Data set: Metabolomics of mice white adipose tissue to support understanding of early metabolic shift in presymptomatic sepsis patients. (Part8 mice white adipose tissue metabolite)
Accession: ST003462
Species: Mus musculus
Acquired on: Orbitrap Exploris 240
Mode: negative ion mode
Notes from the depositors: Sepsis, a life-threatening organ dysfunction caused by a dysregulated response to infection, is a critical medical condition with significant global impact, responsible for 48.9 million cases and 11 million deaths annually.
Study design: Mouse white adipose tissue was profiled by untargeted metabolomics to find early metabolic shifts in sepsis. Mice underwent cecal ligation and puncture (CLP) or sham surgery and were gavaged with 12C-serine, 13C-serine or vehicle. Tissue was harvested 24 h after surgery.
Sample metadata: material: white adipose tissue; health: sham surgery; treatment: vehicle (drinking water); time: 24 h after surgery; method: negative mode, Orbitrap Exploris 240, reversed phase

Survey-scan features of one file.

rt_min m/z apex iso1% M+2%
5.28 189.870 9.3e4 - -
5.28 171.879 5.1e4 - -
5.29 227.879 2.7e4 - -
5.30 611.718 5.0e4 - -
5.30 334.864 5.0e4 - -
5.31 656.715 1.0e5 - -
5.31 195.874 2.9e4 - -
5.31 327.831 2.9e4 - -
5.32 494.790 9.4e4 31 -
5.32 248.887 7.0e4 - -
5.32 305.860 2.9e4 - -
5.34 554.720 6.3e4 - -
5.34 349.837 4.1e4 - -
5.34 404.846 4.0e4 - -
5.34 289.934 4.0e4 - -
5.34 325.833 2.9e4 - -
5.35 482.790 9.0e4 24 -
5.35 199.887 3.2e4 - -
5.36 533.774 4.7e4 - -
5.36 500.784 3.1e4 - -
5.36 472.834 3.1e4 - -
5.36 420.841 2.9e4 - -
5.37 213.915 9.2e4 - -
5.37 265.851 7.3e4 - -
5.37 318.798 5.3e4 - -
5.37 150.876 4.2e4 - -
5.37 128.871 2.6e4 - -
5.38 230.843 6.6e4 - -
5.38 279.906 6.2e4 - -
5.38 224.895 5.8e4 - -
5.38 521.774 5.3e4 - -
5.38 126.874 3.9e4 - -
5.38 136.872 3.0e4 - -
5.40 337.861 4.2e4 - -
5.40 250.884 2.7e4 - -
5.41 243.890 5.4e4 - -
5.41 203.906 4.8e4 - -
5.41 340.854 3.8e4 - -
5.41 280.869 2.6e4 - -
5.42 338.859 1.0e5 - -
5.42 197.890 9.2e4 - -
5.42 297.827 6.2e4 - -
5.42 476.776 5.8e4 - -
5.42 375.843 3.8e4 - -
5.42 214.880 2.9e4 - -
5.42 304.909 2.6e4 - -
5.43 316.801 8.6e4 - -
5.43 328.828 7.5e4 - -
5.43 298.835 4.4e4 - -
5.43 534.805 3.1e4 - -
5.45 185.875 4.5e4 - -
5.45 534.780 2.6e4 - -
5.47 148.879 1.1e5 - -
5.47 242.852 3.4e4 - -
5.47 101.934 3.3e4 - -
5.47 163.897 3.0e4 - -
5.47 724.702 2.8e4 - -
5.48 201.889 1.3e5 - -
5.48 144.923 1.1e5 - -
5.48 173.926 8.7e4 - -
5.48 203.886 7.4e4 - -
5.48 119.908 6.1e4 - -
5.48 169.925 5.6e4 - -
5.48 234.924 5.0e4 - -
5.48 145.881 4.0e4 - -
5.48 159.897 3.6e4 - -
5.49 187.861 1.3e5 - -
5.49 183.848 1.2e5 - -
5.49 170.833 1.1e5 - -
5.49 189.858 9.5e4 - -
5.49 168.836 8.6e4 - -
5.49 138.907 8.4e4 - -
5.49 174.829 3.6e4 - -
5.49 112.040 3.5e4 - -
5.49 134.875 2.8e4 - -
5.50 330.022 1.4e5 - -
5.50 638.916 1.2e5 - -
5.50 334.960 1.0e5 - -
5.50 89.941 2.7e4 - -
5.51 429.977 1.3e5 35 -
5.51 766.040 1.0e5 33 -
5.51 432.144 6.5e4 - -
5.51 340.008 5.5e4 - -
5.51 507.164 5.1e4 - -
5.51 465.983 4.7e4 - -
5.51 543.971 4.6e4 - -
5.51 392.147 4.5e4 - -
5.51 325.064 4.1e4 - -
5.51 180.033 3.9e4 - -
5.51 465.955 3.9e4 - -
5.51 147.942 3.1e4 - -
5.51 134.047 3.1e4 - -
5.51 348.009 3.0e4 - -
5.51 283.051 3.0e4 - -
5.51 338.830 2.7e4 - -
5.51 737.038 2.7e4 - -
5.52 591.106 1.4e5 - -
5.52 157.931 1.3e5 - -
5.52 458.153 1.3e5 - -
5.52 143.952 1.3e5 - -
5.52 415.214 1.2e5 - -
5.52 185.947 1.1e5 - -
5.52 262.018 1.1e5 - -
5.52 302.080 1.1e5 - -
5.52 325.014 1.1e5 - -
5.52 277.060 1.1e5 - -
5.52 288.091 1.1e5 - -
5.52 305.989 1.0e5 - -
5.52 718.230 9.8e4 - -
5.52 316.057 9.6e4 - -
5.52 306.028 9.6e4 - -
5.52 299.919 8.7e4 - -
5.52 346.007 8.3e4 - -
5.52 449.172 7.8e4 - -
5.52 662.158 7.7e4 - -
5.52 301.989 7.3e4 - -
5.52 175.942 7.1e4 - -
5.52 581.151 7.1e4 - -
5.52 189.940 6.9e4 - -
5.52 118.993 6.7e4 - -
5.52 508.009 6.3e4 - -
5.52 473.988 6.3e4 - -
5.52 493.994 6.1e4 - -
5.52 186.934 6.0e4 - -
5.52 398.163 5.4e4 - -
5.52 290.057 5.4e4 - -
5.52 295.999 5.0e4 - -
5.52 141.936 4.9e4 - -
5.52 199.007 4.5e4 - -
5.52 343.007 4.3e4 - -
5.52 448.010 4.3e4 - -
5.52 327.011 4.0e4 - -
5.52 324.065 3.8e4 - -
5.52 191.020 3.8e4 - -
5.52 311.981 3.1e4 - -
5.54 457.146 1.3e5 - -
5.54 335.042 1.3e5 - -
5.54 433.133 1.1e5 - -
5.54 287.089 9.7e4 - -
5.54 272.047 8.9e4 - -
5.54 309.983 8.9e4 - -
5.54 322.998 8.7e4 - -
5.54 399.172 8.1e4 - -
5.54 344.007 5.5e4 - -
5.54 271.059 4.8e4 - -
5.54 316.018 4.6e4 - -
5.54 454.027 3.7e4 - -
5.54 593.108 3.5e4 - -
5.55 557.155 1.2e5 - -
5.55 367.027 5.7e4 - -
5.55 364.053 3.6e4 - -
5.55 453.954 3.4e4 - -
5.55 639.918 3.2e4 - -
5.56 332.964 9.9e4 - -
5.56 349.868 9.7e4 - -
5.56 531.970 4.0e4 - -
5.56 305.020 2.7e4 - -
5.56 94.917 2.7e4 - -
5.56 386.005 2.6e4 - -
5.57 138.907 1.1e5 - -
5.57 134.988 9.6e4 - -
5.57 133.907 8.1e4 - -
5.57 308.995 7.8e4 - -
5.57 339.838 7.4e4 - -
5.57 210.950 4.9e4 - -
5.57 130.875 3.8e4 - -
5.57 310.002 3.7e4 - -
5.57 228.960 3.6e4 - -
5.57 158.847 3.5e4 - -
5.57 124.886 3.0e4 - -
5.59 257.913 8.7e4 - -
5.60 246.965 4.6e4 - -
5.60 274.960 2.8e4 - -
5.61 163.941 7.2e4 - -
5.63 453.787 8.0e4 - -
5.64 298.835 4.6e4 - -
5.64 344.866 3.7e4 - -
5.65 611.718 4.2e4 - -
5.67 255.822 8.8e4 - -
5.68 143.884 4.9e4 - -
5.69 455.787 3.3e4 - -
5.70 153.913 6.6e4 - -
5.72 133.907 1.0e5 - -
5.72 465.787 8.1e4 - -
5.72 257.819 8.1e4 - -
5.72 265.890 4.7e4 - -
5.72 498.785 4.6e4 - -
5.72 145.881 4.3e4 - -
5.72 295.882 4.0e4 - -
5.72 216.870 3.8e4 - -
5.72 496.790 3.8e4 - -
5.72 157.863 3.6e4 - -
5.72 500.784 2.9e4 - -
5.72 191.867 2.6e4 - -
5.73 187.873 1.3e5 - -
5.73 197.808 1.3e5 - -
5.73 195.811 9.6e4 - -
5.73 189.870 8.7e4 - -
5.73 283.856 8.3e4 - -
5.73 165.844 7.6e4 - -
